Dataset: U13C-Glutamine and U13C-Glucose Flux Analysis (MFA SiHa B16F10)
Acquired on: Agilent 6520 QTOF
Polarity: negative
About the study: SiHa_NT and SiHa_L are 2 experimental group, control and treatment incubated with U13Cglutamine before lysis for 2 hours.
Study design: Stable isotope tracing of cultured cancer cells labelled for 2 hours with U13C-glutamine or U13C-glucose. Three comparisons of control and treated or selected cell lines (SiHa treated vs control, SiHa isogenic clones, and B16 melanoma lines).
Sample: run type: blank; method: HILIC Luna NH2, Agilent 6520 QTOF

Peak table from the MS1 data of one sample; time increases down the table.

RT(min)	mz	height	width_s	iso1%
22.51	701.802	1.1e3	19	-
22.51	312.985	1.0e3	40	-
22.51	641.785	8.4e2	58	-
22.51	320.883	8.4e2	16	-
22.51	198.956	8.3e2	19	-
22.51	727.790	7.5e2	64	-
22.52	431.835	1.7e3	97	-
22.52	614.783	1.0e3	14	50
22.52	503.835	8.3e2	26	-
22.54	473.291	8.1e2	21	-
22.54	840.737	7.5e2	7	-
22.56	120.039	9.5e2	14	-
22.57	478.839	1.7e3	69	-
22.57	176.979	1.0e3	18	-
22.57	685.788	8.8e2	42	55
22.57	812.751	7.6e2	7	-
22.59	275.107	1.3e3	112	-
22.59	674.790	1.1e3	74	-
22.59	295.888	9.3e2	33	-
22.59	196.993	9.2e2	29	-
22.59	132.936	8.3e2	36	-
22.61	559.809	1.5e3	303	-
22.61	447.271	9.2e2	10	-
22.61	312.988	9.0e2	6	-
22.64	276.880	1.3e3	45	-
22.64	285.049	1.1e3	35	-
22.64	840.744	7.7e2	10	-
22.66	253.020	1.6e3	43	-
22.66	593.780	1.1e3	96	-
22.67	621.825	1.7e3	75	-
22.67	254.906	1.6e3	38	-
22.67	521.847	1.3e3	37	-
22.67	157.123	1.0e3	46	-
22.69	248.974	8.8e2	10	-
22.69	434.974	8.6e2	20	-
22.69	698.769	8.1e2	7	-
22.71	317.889	1.4e3	8	-
22.71	265.002	9.8e2	13	-
22.71	382.904	9.2e2	32	-
22.71	235.108	8.2e2	15	-
22.72	264.008	1.4e3	24	-
22.72	400.860	1.2e3	22	-
22.72	210.921	1.2e3	34	-
22.74	150.935	1.4e3	35	-
22.74	376.857	1.1e3	39	-
22.74	576.824	9.9e2	43	-
22.74	624.820	9.7e2	13	-
22.76	176.972	1.2e3	6	-
22.76	351.857	1.0e3	9	-
22.76	276.931	9.8e2	27	-
22.76	538.811	8.4e2	8	-
22.76	152.929	7.5e2	9	-
22.77	498.857	8.1e2	24	-
22.77	942.717	7.7e2	57	-
22.77	146.028	7.4e2	50	-
22.79	804.769	1.2e3	75	-
22.79	198.956	1.1e3	6	-
22.79	255.234	1.1e3	65	-
22.79	152.931	9.5e2	47	-
22.79	941.723	7.9e2	37	-
22.81	674.798	1.0e3	21	-
22.81	307.077	9.3e2	14	-
22.81	475.307	8.9e2	18	-
22.81	332.888	8.5e2	14	-
22.82	195.030	1.2e3	19	-
22.82	285.047	1.1e3	15	-
22.84	356.997	1.2e3	11	-
22.84	134.972	1.2e3	26	-
22.84	422.863	9.2e2	82	-
22.84	664.780	8.9e2	37	-
22.84	717.763	8.8e2	39	-
22.84	443.870	8.3e2	25	-
22.86	233.046	1.5e3	8	-
22.86	538.944	7.9e2	47	-
22.86	545.850	7.5e2	36	-
22.87	210.925	1.2e3	7	-
22.87	195.034	1.2e3	15	-
22.87	177.038	1.2e3	66	-
22.87	381.905	1.2e3	45	-
22.87	603.817	1.0e3	24	-
22.87	698.755	9.6e2	8	-
22.87	193.053	8.1e2	15	-
22.87	454.837	8.0e2	32	-
22.87	177.900	7.7e2	11	-
22.89	276.880	1.2e3	25	-
22.89	307.081	7.6e2	6	-
22.91	597.818	1.6e3	59	-
22.91	624.827	9.9e2	7	-
22.91	673.779	7.6e2	19	-
22.92	614.783	9.1e2	22	-
22.92	314.890	8.8e2	10	-
22.94	270.884	1.2e3	28	-
22.94	235.112	8.1e2	14	-
22.94	777.771	7.6e2	77	-
22.94	882.745	7.5e2	63	-
22.96	438.881	8.2e2	9	-
22.96	698.766	8.1e2	5	-
22.96	787.764	8.0e2	7	-
22.97	312.985	1.4e3	59	-
22.97	417.872	1.0e3	38	-
